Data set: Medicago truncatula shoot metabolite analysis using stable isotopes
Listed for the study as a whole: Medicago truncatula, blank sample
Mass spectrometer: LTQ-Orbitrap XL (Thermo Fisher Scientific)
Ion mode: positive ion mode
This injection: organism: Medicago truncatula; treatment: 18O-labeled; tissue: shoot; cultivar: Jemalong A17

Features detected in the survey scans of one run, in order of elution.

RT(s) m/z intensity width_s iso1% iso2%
2195 406.154 2.7e5 9 50 -
2195 267.123 2.5e5 11 15 -
2195 369.170 2.5e5 11 29 -
2195 281.102 2.1e5 11 20 -
2195 242.586 1.5e5 12 35 -
2195 121.065 1.5e5 11 - -
2195 471.133 1.4e5 11 31 -
2196 425.137 3.1e5 14 24 9
2196 222.073 1.4e5 11 28 -
2196 487.245 1.3e5 14 26 -
2198 474.249 1.6e5 14 28 -
2205 1045.562 1.5e5 12 48 34
2227 549.080 1.3e5 11 - -
2230 1157.564 4.5e5 14 65 -
2230 1183.554 2.4e5 14 57 34
2230 600.263 2.2e5 14 66 -
2230 1155.560 2.2e5 14 70 -
2230 129.064 2.0e5 14 - -
2230 1181.550 1.6e5 14 51 -
2230 599.261 1.4e5 14 55 -
2230 129.175 1.1e5 14 - -
2232 319.084 5.7e5 11 17 -
2232 317.079 2.9e5 14 20 -
2232 315.075 1.1e5 14 - -
2232 677.375 1.1e5 11 - -
2234 1121.578 2.2e5 14 59 38
2234 694.402 1.6e5 11 40 -
2239 1030.553 1.1e5 14 52 36
2241 387.181 2.5e5 11 28 -
2241 432.238 1.3e5 11 34 -
2241 409.163 1.2e5 11 23 -
2252 102.034 3.3e5 189 - -
2261 927.509 5.9e5 13 52 -
2261 925.505 1.6e5 13 51 -
2261 951.496 1.2e5 13 44 48
2263 605.423 1.1e5 17 42 109
2270 364.321 2.3e5 10 23 -
2276 330.337 6.2e5 10 22 -
2278 333.099 2.2e5 11 22 -
2278 331.095 1.4e5 11 - -
2285 286.311 1.4e5 11 - -
2291 303.100 2.3e5 11 20 -
2291 301.096 1.3e5 11 - -
2296 346.332 1.5e5 11 20 -
2302 389.158 1.1e5 11 22 -
2313 476.278 4.7e5 11 24 -
2321 333.111 1.3e5 11 - -
2336 574.333 2.3e5 11 23 11
2343 1065.588 1.5e5 13 50 41
2349 636.424 2.2e5 67 12 -
2362 637.421 4.0e5 69 34 8
2362 257.190 1.8e5 13 20 -
2364 199.181 1.4e5 17 13 -
2368 321.100 7.0e5 10 20 -
2368 319.095 4.2e5 10 20 -
2368 317.091 1.5e5 10 - -
2370 277.205 2.2e5 17 18 -
2403 102.034 2.9e5 270 - -
2417 605.423 2.2e5 13 44 97
2417 603.419 1.3e5 13 42 -
2419 278.640 1.3e5 13 33 -
2419 288.254 1.1e5 11 - -
2419 383.259 1.0e5 33 23 -
2421 343.267 3.2e5 87 - -
2421 332.332 1.3e5 9 23 -
2424 258.624 1.2e5 13 28 -
2424 500.276 1.0e5 11 27 -
2452 532.349 6.9e5 12 31 10
2452 537.304 4.8e5 12 27 9
2452 353.269 3.6e5 12 25 -
2452 277.138 2.1e5 12 31 -
2452 515.322 1.4e5 12 29 -
2471 314.342 3.3e5 10 21 -
2477 440.411 2.0e5 10 26 -
2486 369.385 2.1e5 11 25 -
2488 353.269 2.8e5 11 26 -
2488 532.349 2.8e5 11 30 9
2488 537.304 2.2e5 11 19 -
2488 515.322 1.3e5 11 27 -
2490 326.379 4.7e5 11 25 -
2503 399.264 1.1e5 449 - -
2505 517.205 1.2e5 13 31 -
2513 181.123 2.0e5 13 11 -
2513 183.127 1.6e5 11 - -
2520 103.050 1.3e5 1054 - -
2524 381.244 1.8e5 311 19 -
2526 341.251 2.4e5 328 22 -
2532 589.428 6.3e5 11 42 12
2532 587.424 5.1e5 13 47 -
2532 540.427 1.8e5 9 37 -
2532 585.420 1.7e5 13 50 -
2533 351.253 1.3e5 11 26 -
2533 391.246 1.0e5 11 23 -
2535 861.498 1.1e5 23 57 21
2543 398.762 2.4e5 457 - -
2560 391.246 2.1e5 11 25 -
2562 351.254 1.2e5 13 23 -
2573 281.157 1.6e5 13 18 -
2582 400.379 1.3e5 13 27 -
2584 857.516 1.4e5 531 - -
2584 731.399 1.1e5 18 38 -
2589 933.558 1.0e5 13 53 26
2591 742.530 1.6e5 200 - -
2597 741.527 6.8e5 202 - -
2598 835.534 5.8e5 545 - -
2606 293.211 2.9e5 15 19 -
2633 759.431 1.2e5 11 37 -
2637 551.504 2.3e5 513 - -
2639 836.538 3.0e5 512 - -
2641 200.201 3.3e5 11 14 -
2641 480.309 1.8e5 15 21 -
2650 468.442 3.2e5 13 32 -
2655 750.538 1.0e5 516 - -
2668 723.518 1.2e5 484 - -
2675 852.561 2.3e5 547 - -
2679 578.523 1.3e5 466 - -
2681 576.508 1.5e5 479 - -
2682 853.565 1.1e5 512 - -
2686 575.504 3.7e5 519 - -
2688 735.575 1.5e5 72 - -
2691 975.556 1.5e5 12 57 39
2695 840.548 2.4e5 19 50 21
2696 845.503 5.0e5 19 50 18
2696 787.502 2.2e5 17 53 20
2707 568.458 3.2e5 10 33 -
2707 761.591 2.0e5 537 - -
2708 780.553 1.9e5 423 - -
2708 480.309 1.0e5 17 32 -
2712 484.385 1.2e5 12 28 -
2715 787.489 6.3e5 32 45 11
2715 786.493 3.0e5 35 - -
2715 757.559 1.5e5 489 - -
2717 295.227 3.1e5 11 22 -
2717 235.170 1.3e5 12 19 -
2721 301.085 1.3e5 12 18 -
2726 714.553 4.1e5 62 - -
2731 756.555 3.0e5 547 - -
2735 577.520 3.3e5 493 - -
2742 295.227 1.8e5 11 22 -
2748 749.534 2.3e5 510 - -
2760 838.532 3.8e5 18 52 20
2760 803.495 2.2e5 18 52 22
2760 329.237 1.7e5 14 22 -
2762 674.485 1.1e5 365 - -
2764 766.561 1.6e5 481 - -
2765 697.481 5.1e5 458 - -
2765 760.589 3.2e5 576 - -
2765 599.504 1.3e5 580 - -
2773 698.485 2.1e5 450 - -
2775 711.497 1.9e5 557 - -
2779 673.481 2.9e5 401 - -
2780 817.514 3.1e5 366 - -
2780 751.295 1.4e5 12 41 -
2792 958.648 1.0e5 63 61 24
2794 784.587 4.4e5 518 - -
2794 818.518 1.4e5 348 - -
2800 847.519 2.3e5 33 50 24
2800 842.564 2.1e5 33 - -
2807 764.493 5.0e5 45 23 -
2807 843.488 2.7e5 20 45 16
2810 785.590 2.3e5 496 19 -
2810 767.605 1.4e5 99 - -
2812 762.493 5.3e5 43 - -
2814 774.629 4.3e5 99 - -
2814 775.632 3.5e5 99 - -
2814 834.541 2.9e5 279 - -
2816 772.586 1.8e5 146 - -
2820 841.472 1.3e5 17 48 15
2827 771.619 4.3e5 92 - -
2827 768.609 1.9e5 95 - -
2829 279.159 2.3e5 14 22 -
2837 773.625 5.1e5 97 - -
2837 770.615 3.3e5 94 - -
2837 776.635 2.2e5 101 - -
2839 772.622 4.6e5 101 - -
2839 769.612 2.4e5 101 - -
2839 766.602 1.1e5 97 - -
2843 236.165 3.5e5 12 14 4
2845 745.414 2.4e5 12 44 18
2845 740.459 1.5e5 12 47 -
2847 771.582 5.1e5 105 - -
2853 829.508 6.3e5 12 49 19
2853 609.452 4.0e5 12 41 10
2853 824.553 2.0e5 12 49 24
2861 751.295 1.3e5 12 45 -
2861 740.459 1.3e5 12 34 -
2863 777.541 1.0e5 90 20 -
2866 841.472 3.2e5 13 48 22
2866 836.517 1.3e5 11 48 15
2882 626.318 1.1e5 12 33 -
2886 691.404 3.4e5 15 44 13
2886 686.449 3.3e5 27 40 16
2886 633.401 1.2e5 21 35 15
2886 651.411 1.1e5 27 41 16
2893 226.159 6.6e5 11 17 -
2893 660.425 4.5e5 21 35 11
2897 796.595 2.9e5 83 54 -
2897 801.550 2.0e5 85 48 -
2899 697.453 1.1e5 13 37 -
2901 646.287 1.5e5 11 34 -
2901 651.242 1.2e5 11 38 -
2903 754.556 3.8e5 54 - -
2903 573.489 2.6e5 67 39 -
2903 335.258 2.5e5 81 - -
2903 313.274 2.4e5 71 20 -
2903 915.606 2.3e5 56 - -
2903 103.626 1.3e5 58 - -
2905 938.590 7.2e5 62 29 7
2907 735.542 1.3e5 67 - -
2912 607.437 1.7e5 13 40 9
2914 625.447 3.6e5 12 39 10
2914 916.609 1.2e5 56 34 -
2932 617.514 3.5e5 92 44 -
2940 327.272 3.3e5 554 - -
2946 958.648 2.8e5 45 57 17
2946 537.536 1.7e5 183 37 -
2946 963.603 1.7e5 41 59 -
2952 411.279 1.3e5 13 32 -
2954 506.255 7.0e5 11 33 5
2954 489.228 5.5e5 11 29 6
2954 534.286 3.8e5 11 38 6
2954 413.283 2.4e5 13 29 -
2954 511.210 1.4e5 11 28 -
2959 778.556 2.2e5 56 - -
2959 228.232 1.3e5 13 15 -
2961 859.519 1.5e5 13 54 24
2961 854.564 1.3e5 22 52 22
2963 717.419 1.8e5 11 48 20
2963 712.464 1.5e5 13 46 -
2965 759.542 2.0e5 50 - -
2970 803.495 2.1e5 13 56 22
2970 623.432 1.6e5 11 39 12
2970 597.489 1.4e5 48 45 -
2972 337.274 1.1e5 54 - -
2976 777.552 4.3e5 58 - -
2976 337.144 1.3e5 11 13 -
2978 646.287 2.2e5 13 37 7
2978 651.242 1.5e5 13 33 -
2978 463.131 1.1e5 13 25 17
2983 815.508 1.1e5 54 - -
2989 702.215 2.6e5 26 43 30
2992 861.535 1.3e5 26 51 17
2992 856.580 1.1e5 28 39 20
3009 462.442 4.0e5 32 33 -
3009 565.568 1.1e5 200 - -
3015 772.595 2.7e5 56 52 14
3015 763.461 1.6e5 19 47 21
3015 758.506 1.6e5 21 45 -
3018 839.496 1.6e5 97 49 -
3022 829.509 2.2e5 25 48 19
3022 835.546 1.2e5 105 - -
3024 941.554 1.9e5 36 68 23
3024 985.384 1.2e5 15 55 16
3030 975.567 2.6e5 23 57 32
3030 970.612 2.6e5 23 56 34
3030 773.521 1.4e5 23 46 -
3030 611.468 1.3e5 23 34 -
3032 824.553 1.6e5 25 - -
3036 736.544 1.0e5 112 49 -
3043 708.513 7.2e5 109 48 11
3043 726.480 1.9e5 17 34 18
3045 685.437 4.8e5 93 47 10
3045 763.519 4.2e5 113 50 -
3045 731.435 2.2e5 15 43 17
3049 803.566 1.1e5 59 60 -
3051 798.610 1.6e5 64 - -
3053 743.435 5.4e5 15 43 17
3053 738.480 3.9e5 15 39 18
3053 721.453 1.8e5 15 41 21
3053 690.508 1.4e5 127 - -
3064 728.524 2.1e5 174 - -
3075 353.121 1.1e5 15 - -
3077 427.246 2.6e5 13 29 -
3077 422.291 1.6e5 13 25 -
3077 405.264 1.3e5 13 29 -
3077 450.322 1.2e5 15 24 -
3079 366.374 1.8e5 46 - -
3081 263.237 1.1e5 13 - -
3083 681.435 1.2e5 15 45 -
3085 375.269 3.1e5 13 26 -
3088 973.551 2.9e5 20 58 26
3088 968.596 2.5e5 20 58 33
3088 985.384 1.1e5 13 58 -
3099 717.564 4.9e5 31 47 10
3099 716.568 3.2e5 31 - -
3103 395.284 2.3e5 13 31 -
3108 336.327 1.8e5 15 27 -
3110 789.516 1.5e5 17 42 15
3110 865.363 1.3e5 17 54 -
3116 280.264 1.2e5 19 19 -
3120 885.332 1.9e5 13 50 14
3120 880.377 1.4e5 13 49 14
3123 427.246 1.9e5 13 29 -
3127 820.594 1.2e5 26 48 12
3129 619.531 4.4e5 37 - -
3129 684.204 1.8e5 89 48 -
3134 781.584 1.1e5 37 50 14
3136 620.534 2.1e5 35 - -
3142 962.670 2.0e5 39 - -
3144 924.272 1.3e5 48 72 -
3149 827.493 4.3e5 33 47 21
3149 822.538 3.1e5 31 47 22
3153 554.177 6.6e5 11 30 22
3153 371.102 2.8e5 11 26 15
3153 537.150 1.3e5 9 21 22
3167 784.559 1.9e5 26 48 12
3170 789.514 1.5e5 26 49 13
3177 773.519 1.3e5 26 47 -
3177 768.563 1.1e5 26 43 11
3179 885.332 1.9e5 12 58 15
3179 482.458 1.0e5 43 30 -
3186 827.493 6.8e5 14 50 14
3186 822.538 1.7e5 16 53 12
3193 603.419 1.4e5 19 44 -
3203 782.579 1.6e5 28 50 -
3205 787.534 2.2e5 28 50 11
3208 829.509 2.9e5 19 52 16
3208 665.440 2.0e5 12 50 12
3210 824.553 1.9e5 21 50 21
3212 685.466 1.5e5 23 43 11
3217 570.510 1.4e5 30 - -
3219 571.507 2.3e5 30 39 6
3222 608.435 1.1e5 36 - -
3229 827.493 5.4e5 16 48 17
3231 679.550 1.1e5 134 42 -
3236 831.524 3.0e5 20 44 18
3238 797.518 3.3e5 24 45 11
3238 605.423 2.9e5 34 31 95
3238 603.419 1.4e5 38 - -
3240 792.563 2.6e5 22 48 12
3248 773.521 4.1e5 17 47 19
3248 611.468 2.8e5 19 44 -
3253 663.424 2.9e5 13 48 12
3253 627.460 1.5e5 26 45 -
3262 967.634 1.1e5 36 64 18
3262 829.508 1.1e5 25 45 -
3269 733.479 1.1e5 416 - -
3273 256.264 2.0e5 14 18 -
3273 1119.421 1.1e5 14 61 23
3285 998.290 1.0e5 48 82 61
3295 789.516 2.3e5 18 54 21
3303 951.603 5.3e5 32 55 15
3303 946.648 5.0e5 32 54 15
3305 627.461 2.2e5 25 41 9
3309 645.471 1.3e5 19 41 -
3312 595.281 2.3e5 16 40 12
3314 371.102 1.2e5 14 23 -
3328 798.610 6.9e5 39 55 14
3332 429.373 6.3e5 25 33 4
3332 850.252 3.0e5 25 67 38
3346 776.233 3.6e5 21 56 35
3348 282.280 1.3e5 22 19 -
3355 789.550 2.9e5 31 49 12
3358 784.595 2.6e5 29 48 11
3389 813.514 4.5e5 19 47 22
3389 808.558 3.0e5 19 48 24
3396 815.531 1.5e5 26 53 20
3403 945.556 1.1e5 18 57 34
3410 934.648 1.3e5 15 53 -
3412 247.167 3.5e5 6 - -
3412 939.603 3.1e5 11 59 -
3412 839.497 1.7e5 8 - -
3412 780.553 1.1e5 10 - -
3415 571.304 3.3e5 8 - -
3415 144.982 3.2e5 8 - -
3415 165.114 1.6e5 8 - -
3415 146.981 1.5e5 8 - -
3415 272.151 1.2e5 8 - -
